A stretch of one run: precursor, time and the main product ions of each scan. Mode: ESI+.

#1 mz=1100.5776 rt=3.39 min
# mass;INTENSITY
156.083;65
183.151;102
230.117;324
240.168;90
245.126;122
252.135;122
263.143;71
337.222;336
338.236;97
360.190;128
365.214;195
425.207;72
438.206;88
464.287;85
512.127;79
577.284;97
581.341;126
594.323;647
595.328;103
596.339;169
626.346;66
742.392;66
838.443;307
838.503;73
839.446;70
839.495;66
872.474;84
1100.580;1000

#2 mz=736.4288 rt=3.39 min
# mass;INTENSITY
200.134;31
213.087;78
213.120;1000
214.126;188
228.135;46
245.124;83
263.138;37
282.139;34
289.111;38
296.194;31
308.198;68
312.182;122
325.177;51
365.216;34
409.258;40
494.294;36
523.258;34
538.310;36
622.358;30
638.342;44
644.005;33

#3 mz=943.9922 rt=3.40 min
# mass;INTENSITY
141.044;55
226.112;88
243.110;66
273.150;82
280.047;93
323.203;103
338.224;56
348.970;80
359.182;125
389.096;67
489.111;85
561.830;98
576.351;83
578.238;72
609.137;56
616.226;114
618.626;58
624.310;55
646.190;61
658.235;72
681.266;66
692.345;56
720.163;63
842.378;55
852.395;82
892.978;63
905.402;103
943.990;1000

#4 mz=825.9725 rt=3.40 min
# mass;INTENSITY
182.933;537
217.080;850
243.905;805
245.886;582
283.951;567
308.191;597
320.918;567
338.974;716
349.212;627
367.191;1000
377.866;597
391.941;627
469.896;791
538.618;567
543.993;731
551.255;671
551.295;896
570.189;716
579.920;552
581.940;820
582.931;671
602.096;716
644.013;731
693.945;716
696.262;597
711.966;776
821.991;701
824.460;970

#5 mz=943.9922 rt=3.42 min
# mass;INTENSITY
195.016;67
231.151;60
232.129;78
233.014;89
276.140;70
283.141;143
300.109;95
301.157;103
313.183;89
372.167;81
428.247;65
437.246;73
440.247;78
449.215;86
475.236;92
529.231;73
535.315;89
543.185;74
594.108;52
628.323;52
663.131;79
736.402;76
777.292;54
800.377;89
847.434;63
857.701;82
902.531;54
943.987;1000

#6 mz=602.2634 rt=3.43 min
# mass;INTENSITY
90.974;188
116.079;145
187.145;122
203.105;135
217.135;683
218.140;340
230.111;294
232.124;119
236.131;162
245.127;538
257.081;135
263.135;300
271.143;119
311.815;129
332.131;145
333.152;117
340.134;190
341.137;289
360.193;279
361.196;553
438.975;127
459.205;373
460.130;117
460.216;282
487.199;733
561.184;137
576.293;117
602.265;1000

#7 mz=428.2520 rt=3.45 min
# mass;INTENSITY
120.080;49
169.138;60
171.113;110
188.073;77
197.128;222
199.104;106
199.142;67
205.092;86
252.170;80
263.138;931
264.143;172
268.194;52
279.168;65
296.205;101
297.193;192
298.177;345
301.204;50
333.195;54
346.217;78
360.117;60
360.147;111
360.188;1000
361.175;85
361.204;187
369.249;134
375.208;50
397.242;340
398.241;69

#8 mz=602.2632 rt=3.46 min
# mass;INTENSITY
130.046;167
167.081;171
214.123;110
217.029;119
217.102;232
217.133;347
230.108;284
245.127;344
246.133;164
247.134;113
248.118;167
263.138;225
322.146;194
326.206;104
327.071;113
327.119;115
328.202;101
337.188;110
339.169;126
340.140;178
344.177;108
360.190;1000
375.144;110
449.207;128
459.195;263
473.228;167
487.197;529
602.259;521

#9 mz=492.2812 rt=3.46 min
# mass;INTENSITY
155.120;121
171.108;87
172.153;92
185.084;94
197.129;133
198.127;156
202.119;111
213.074;99
213.117;109
218.035;190
223.102;94
230.107;84
235.144;106
263.140;116
268.165;82
268.207;99
275.154;82
279.820;87
296.194;190
309.159;89
310.146;91
327.181;89
356.897;82
360.190;1000
361.188;234
362.189;82
409.204;92
459.260;82

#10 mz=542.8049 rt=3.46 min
# mass;INTENSITY
169.135;198
171.144;95
181.100;127
197.103;107
216.964;99
229.151;127
230.118;276
247.931;121
253.079;103
257.908;99
261.078;97
263.073;99
263.136;373
283.145;97
296.201;117
297.989;145
334.143;169
342.921;107
360.151;131
360.188;1000
361.185;157
382.194;125
424.482;119
433.922;97
441.245;137
458.270;101
467.237;117
515.985;99

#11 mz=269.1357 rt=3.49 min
# mass;INTENSITY
97.098;85
183.115;250
184.078;113
229.066;96
229.154;157
235.131;117
251.117;83
267.123;123
269.133;1000

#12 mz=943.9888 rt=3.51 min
# mass;INTENSITY
137.081;74
212.139;69
213.108;165
256.072;100
280.117;65
295.105;110
299.120;50
314.955;99
380.106;100
402.168;99
409.212;63
430.221;128
466.218;65
491.254;74
495.246;67
563.240;110
590.309;80
596.136;63
616.064;67
656.333;76
685.244;52
772.848;84
820.389;108
861.385;86
937.548;48
941.431;71
941.479;74
943.980;1000

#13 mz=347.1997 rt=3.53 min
# mass;INTENSITY
126.058;36
132.098;42
150.985;38
171.147;1000
172.160;54
188.065;78
195.114;46
199.143;591
200.150;57
218.098;36
235.109;44
245.132;100
246.122;44
263.125;41
268.205;40
279.169;92
285.067;32
285.120;61
295.871;33
334.173;51
336.165;62
337.169;32
342.177;31

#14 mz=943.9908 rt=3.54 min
# mass;INTENSITY
123.055;110
195.107;138
213.120;138
313.156;153
344.783;215
360.194;121
364.157;136
409.211;102
417.182;181
440.243;127
450.873;138
473.251;226
552.222;169
556.725;186
581.316;136
627.324;147
666.328;124
671.410;280
684.342;178
693.408;107
704.341;110
726.272;124
765.343;155
771.312;116
933.476;155
934.443;116
940.362;136
943.981;1000

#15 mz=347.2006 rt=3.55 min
# mass;INTENSITY
86.095;76
120.067;79
120.079;50
126.056;38
127.052;35
150.051;42
167.135;58
171.148;1000
172.149;76
188.068;230
199.142;431
200.141;37
217.098;163
218.073;65
229.111;35
279.161;94
285.125;105
285.186;35
292.201;59
295.109;50
296.106;54
298.153;36
306.017;68
311.138;52
336.158;47
337.175;38
338.195;50
345.178;59

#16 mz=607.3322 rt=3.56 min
# mass;INTENSITY
133.053;175
174.123;141
183.126;141
183.150;115
185.163;230
213.091;147
213.166;204
217.132;118
230.114;1000
231.106;152
240.164;134
263.128;196
267.138;175
268.159;152
289.146;196
321.174;102
337.249;149
365.206;136
365.229;120
376.221;105
378.236;128
382.169;152
428.264;144
504.260;144
504.306;118
507.242;126
558.152;123
594.337;99

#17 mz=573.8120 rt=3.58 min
# mass;INTENSITY
118.087;184
126.057;402
136.082;222
155.067;306
171.146;632
199.104;226
199.142;1000
200.141;245
217.134;314
223.141;260
229.151;192
229.161;218
230.107;215
241.116;188
244.172;188
245.129;218
288.066;192
317.135;192
325.667;318
339.111;192
395.162;326
412.174;295
443.251;245
449.255;238
474.733;303
494.155;192
526.187;226
552.240;287

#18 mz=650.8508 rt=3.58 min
# mass;INTENSITY
173.127;143
188.115;38
201.117;121
207.077;38
213.084;67
217.133;60
230.113;1000
231.116;96
245.027;46
245.121;37
252.132;48
261.120;49
263.129;44
300.125;42
300.193;119
301.192;54
326.170;35
337.218;107
342.177;54
365.216;130
463.259;122
464.260;47
468.209;42
497.263;55
594.314;55
594.351;51
595.323;42
640.505;42

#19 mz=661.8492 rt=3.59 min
# mass;INTENSITY
167.083;194
170.047;218
173.124;419
183.150;198
200.095;234
201.116;399
213.073;210
213.086;294
217.122;238
229.149;262
230.115;1000
231.026;198
263.139;218
270.109;347
276.139;206
300.186;484
304.975;254
331.211;214
416.692;214
418.285;194
437.180;278
440.249;242
457.236;210
473.266;238
507.255;206
527.298;335
602.725;214
616.298;246

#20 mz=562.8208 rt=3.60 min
# mass;INTENSITY
101.074;125
118.086;259
119.092;126
167.117;119
171.151;383
186.170;121
195.109;105
199.138;235
213.040;132
217.129;99
225.148;103
227.100;362
228.105;89
229.105;91
230.103;174
233.142;128
244.127;109
245.128;287
263.129;107
289.167;119
323.134;91
344.182;1000
439.190;107
454.174;130
454.746;97
472.250;99
486.240;111
488.156;97

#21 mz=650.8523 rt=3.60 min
# mass;INTENSITY
132.103;56
173.136;54
201.124;64
217.131;89
228.130;70
229.139;69
230.112;1000
233.105;57
234.084;73
241.181;54
263.139;55
300.190;239
309.142;84
360.192;52
362.153;80
373.221;46
374.204;58
380.182;50
417.256;49
421.272;57
428.237;46
441.033;46
446.253;54
463.253;102
468.242;48
525.171;46
560.310;45
594.319;95

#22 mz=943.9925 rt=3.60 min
# mass;INTENSITY
159.087;122
226.159;107
231.070;122
232.081;115
244.127;151
276.955;83
317.120;76
339.249;132
348.977;173
377.842;127
410.959;112
414.223;85
479.023;100
528.304;141
531.000;110
554.226;85
605.286;98
631.257;81
648.304;112
684.315;78
685.366;93
738.880;93
761.101;112
834.285;117
838.452;90
859.039;117
942.370;112
943.985;1000

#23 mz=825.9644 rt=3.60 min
# mass;INTENSITY
101.071;124
167.082;91
173.084;142
175.995;94
225.929;124
227.175;138
227.912;108
229.153;106
230.122;100
232.116;108
244.136;110
245.791;96
247.871;89
254.914;94
259.119;118
266.881;136
271.135;136
372.763;91
422.237;112
451.915;100
469.076;100
506.507;108
581.966;124
693.935;148
780.898;140
789.955;104
801.431;96
825.972;1000

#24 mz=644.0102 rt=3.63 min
# mass;INTENSITY
87.107;321
120.081;314
125.033;359
142.127;378
183.147;1000
199.025;256
200.136;391
226.134;244
230.115;295
234.031;250
245.127;314
250.157;269
272.155;353
283.235;250
296.126;353
342.239;423
343.246;327
343.259;398
360.191;398
371.190;308
376.015;231
386.173;224
389.175;276
532.254;282
582.373;442
607.341;333
609.313;288
644.008;763

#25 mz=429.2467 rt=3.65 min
# mass;INTENSITY
157.075;190
158.085;169
171.084;127
175.025;94
177.105;113
211.128;103
213.037;108
217.091;124
223.119;120
227.147;268
229.098;120
229.145;167
247.067;117
262.903;120
267.145;193
294.090;110
298.183;127
299.116;124
302.173;124
312.170;75
313.148;99
316.164;143
331.210;113
352.209;113
370.176;120
414.011;108
424.252;101
429.251;1000

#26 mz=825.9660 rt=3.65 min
# mass;INTENSITY
116.073;135
213.153;119
214.094;160
216.138;116
248.894;155
263.905;203
265.902;178
266.882;126
268.985;128
295.192;110
311.141;107
311.200;105
312.188;100
313.199;107
321.917;110
335.899;171
340.157;107
469.928;135
492.181;137
579.942;158
581.924;262
624.353;105
666.319;130
677.965;158
693.939;279
702.238;137
775.836;130
825.962;1000

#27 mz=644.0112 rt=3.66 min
# mass;INTENSITY
111.050;317
155.079;114
173.079;141
174.089;138
174.877;124
187.150;193
210.164;103
210.914;69
226.116;131
229.147;131
234.086;314
279.120;234
311.141;214
320.917;124
339.101;186
357.178;145
372.158;155
398.153;162
439.101;90
470.174;128
531.236;145
594.280;176
598.251;141
603.265;210
605.912;145
644.008;1000

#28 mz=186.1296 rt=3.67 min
# mass;INTENSITY
75.023;235
93.035;156
139.075;217
146.038;232
162.006;257
163.009;170
163.113;1000
164.116;232
167.088;141
180.107;156
181.127;312
186.128;699

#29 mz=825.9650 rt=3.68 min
# mass;INTENSITY
113.948;74
220.083;70
229.152;83
256.938;91
337.892;98
342.898;87
345.937;76
391.187;109
449.914;95
465.214;96
469.913;89
489.915;74
493.926;104
497.140;91
511.094;102
549.248;78
576.309;72
616.321;95
652.298;89
677.000;74
693.952;141
694.935;82
713.929;83
781.118;85
789.990;85
822.009;87
822.997;121
825.966;1000

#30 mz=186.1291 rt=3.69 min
# mass;INTENSITY
99.055;43
121.099;104
127.086;160
128.951;121
140.994;84
144.994;94
161.830;82
163.111;1000
164.119;84
179.983;119
180.016;168
181.121;76
186.128;551

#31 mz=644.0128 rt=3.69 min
# mass;INTENSITY
116.069;199
174.098;161
175.061;192
217.139;203
229.155;195
230.152;165
245.119;146
249.124;149
257.125;157
263.136;218
285.090;100
322.955;96
323.143;115
354.214;176
374.811;119
408.186;103
413.254;115
451.121;195
483.216;184
525.220;100
528.227;153
550.311;123
562.897;161
571.181;126
611.331;134
636.363;253
641.237;111
644.005;1000

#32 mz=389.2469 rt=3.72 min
# mass;INTENSITY
117.086;68
141.080;66
146.056;44
195.150;118
205.072;98
223.080;86
248.084;57
311.072;41
321.055;34
386.218;57
389.248;1000

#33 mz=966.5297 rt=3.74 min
# mass;INTENSITY
263.136;108
264.155;43
268.201;34
292.124;40
310.135;85
360.189;1000
361.195;163
381.208;95
409.206;159
508.274;103
509.282;56
558.216;31
607.335;35
966.529;103

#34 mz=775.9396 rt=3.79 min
# mass;INTENSITY
120.079;86
167.079;88
169.130;172
197.139;108
199.105;159
227.105;281
228.111;116
245.133;86
296.196;252
326.165;109
342.176;85
344.181;1000
345.183;299
381.226;85
395.267;104
409.207;85
409.238;119
455.268;124
473.241;87
507.276;86
519.701;83
525.295;205
583.325;124
606.341;140
624.370;488
625.372;411
626.372;152
772.502;109

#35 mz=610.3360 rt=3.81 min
# mass;INTENSITY
119.087;87
188.064;82
197.115;134
207.115;84
212.115;94
227.096;89
230.111;1000
231.081;90
235.152;84
245.128;72
267.142;114
268.175;115
285.170;92
295.049;70
304.157;119
321.161;104
359.126;130
363.099;72
376.229;92
376.980;79
473.276;184
495.264;162
510.293;80
532.254;75
533.173;72
549.330;77
583.328;74
594.268;74

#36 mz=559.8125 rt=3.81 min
# mass;INTENSITY
168.077;493
169.132;435
184.095;413
184.115;493
185.089;587
212.108;1000
213.091;551
230.106;515
231.116;384
235.108;442
237.119;355
245.100;362
285.114;355
290.190;370
336.160;362
347.224;478
361.190;362
381.190;406
381.216;449
417.252;616
450.202;427
475.273;493
495.258;681
496.256;602
501.291;370
525.312;420
532.331;435
559.811;449

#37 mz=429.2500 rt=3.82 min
# mass;INTENSITY
144.074;187
157.071;584
158.076;178
171.088;215
181.084;173
198.117;187
223.112;233
277.177;274
298.173;1000
299.162;64
299.763;55
311.193;224
312.164;237
313.162;224
316.171;228
317.145;155
403.162;151
411.340;169
427.328;119
429.250;685

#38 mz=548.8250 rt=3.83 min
# mass;INTENSITY
115.957;130
120.080;134
133.968;108
155.113;100
169.129;109
184.113;124
197.128;352
200.143;107
217.132;232
230.110;188
265.134;101
282.176;106
291.150;134
292.132;102
296.188;153
314.190;120
329.180;101
342.175;115
360.191;175
361.186;92
364.171;97
376.216;125
395.260;253
426.224;113
473.274;1000
474.281;298
525.322;195
525.988;88

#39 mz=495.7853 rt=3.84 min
# mass;INTENSITY
132.100;213
155.083;264
169.130;597
171.112;564
172.152;181
191.120;242
199.107;261
200.144;210
217.103;165
235.098;268
236.143;174
298.172;693
320.950;181
334.161;184
334.188;219
336.180;293
352.889;168
369.242;248
377.219;145
384.177;155
397.253;548
424.900;155
433.240;429
437.264;161
445.763;200
473.269;445
474.270;452
495.787;1000

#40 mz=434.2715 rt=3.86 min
# mass;INTENSITY
86.096;166
121.083;101
132.101;612
133.100;124
169.136;817
171.149;163
195.114;93
197.128;1000
205.101;177
215.144;146
246.135;101
279.169;337
280.169;174
295.183;214
296.198;989
297.204;177
317.223;132
319.194;118
327.372;135
342.181;126
367.271;197
376.222;104
391.219;93
393.256;132
394.254;289
395.263;638
396.246;121
397.280;126

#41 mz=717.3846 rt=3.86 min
# mass;INTENSITY
155.072;44
169.133;124
197.130;72
214.152;48
233.165;101
245.113;1000
246.122;111
268.205;115
298.216;47
310.141;85
311.133;48
381.208;189
409.204;298
455.263;52
508.279;167
509.279;57
524.864;44
526.315;49
555.297;46
555.330;47
583.324;170
584.321;88
603.250;45
607.301;89
607.346;261
608.370;71
609.361;60
682.401;104

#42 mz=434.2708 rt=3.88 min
# mass;INTENSITY
86.095;143
120.083;108
132.101;420
166.129;95
169.134;208
181.132;102
195.116;121
197.128;348
198.137;112
199.145;100
200.103;136
217.137;184
243.018;82
279.166;188
294.182;212
295.187;123
295.685;128
296.196;1000
307.101;97
317.268;91
349.216;86
360.177;186
367.270;126
393.247;110
394.260;99
395.208;80
395.264;610
404.854;100

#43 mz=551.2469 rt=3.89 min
# mass;INTENSITY
115.957;564
120.082;167
133.949;178
144.082;213
151.981;209
155.087;272
163.024;146
167.117;164
195.118;223
200.141;213
202.128;192
215.138;132
217.129;286
229.127;181
310.944;286
321.925;171
339.959;157
395.137;209
438.167;317
439.022;115
439.170;129
448.884;139
455.662;282
469.824;125
473.268;390
509.327;129
523.988;178
551.247;1000

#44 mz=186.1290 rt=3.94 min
# mass;INTENSITY
163.114;1000
167.149;146
169.119;211
181.124;223

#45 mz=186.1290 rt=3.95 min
# mass;INTENSITY
103.051;82
107.038;202
127.096;82
145.106;449
146.102;150
163.095;202
163.115;599
164.115;191
180.027;82
181.137;240
182.133;210
183.132;195
186.127;1000

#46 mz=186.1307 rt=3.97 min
# mass;INTENSITY
111.048;228
127.095;259
144.968;134
163.112;1000
164.118;245
167.141;232
181.104;152
181.124;625

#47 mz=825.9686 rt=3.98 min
# mass;INTENSITY
229.153;83
245.894;54
266.150;79
308.895;87
323.941;56
326.794;56
333.940;68
334.166;60
335.904;73
360.928;60
376.895;50
399.214;73
434.938;73
455.941;54
456.301;76
464.263;83
502.234;128
541.265;64
557.821;67
581.934;90
582.873;50
613.683;90
616.973;54
618.184;56
624.351;50
693.929;62
694.962;52
825.964;1000

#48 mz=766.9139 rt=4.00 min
# mass;INTENSITY
169.133;535
195.111;137
198.128;124
199.114;143
217.132;237
227.099;131
229.119;144
245.135;188
247.123;146
296.198;195
310.138;243
342.182;546
344.184;1000
345.177;123
381.212;595
382.217;168
395.267;126
409.207;907
410.208;219
427.267;158
455.264;500
508.272;799
509.279;366
535.286;148
583.329;486
584.331;421
607.341;972
608.350;383

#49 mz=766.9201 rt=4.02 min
# mass;INTENSITY
110.067;76
169.140;61
197.127;92
227.098;102
228.101;64
245.124;179
296.204;62
310.148;193
311.142;140
314.169;72
342.200;61
344.180;1000
345.181;219
358.208;120
381.205;192
395.266;66
409.207;316
427.281;64
455.259;82
455.291;97
480.241;87
481.284;98
508.275;539
509.280;218
583.327;272
584.324;135
607.345;801
608.343;225

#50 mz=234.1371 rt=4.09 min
# mass;INTENSITY
91.051;244
153.065;83
155.058;145
155.083;145
179.054;130
179.076;127
188.078;132
191.085;251
203.080;93
204.087;272
205.094;368
217.111;86
218.103;298
219.110;96
220.114;145
231.112;111
234.134;1000

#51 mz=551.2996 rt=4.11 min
# mass;INTENSITY
132.101;349
133.969;147
168.911;162
169.131;321
183.144;183
188.066;202
197.130;245
211.140;131
222.955;150
237.083;214
238.954;168
258.894;138
302.151;128
342.939;125
359.177;147
383.200;135
408.200;199
409.208;465
410.195;187
453.948;223
471.930;141
474.277;275
495.260;1000
496.255;395
506.200;141
508.274;333
523.883;196
526.989;162

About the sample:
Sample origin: Staphylococcus aureus
MS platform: maXis
Study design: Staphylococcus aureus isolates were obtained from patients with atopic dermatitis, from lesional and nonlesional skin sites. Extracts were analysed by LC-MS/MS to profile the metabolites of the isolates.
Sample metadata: material: bacterial isolate extract; clinical group: atopic dermatitis; extract: ethyl acetate/methanol 50/50, SPE Oasis HLB
Title: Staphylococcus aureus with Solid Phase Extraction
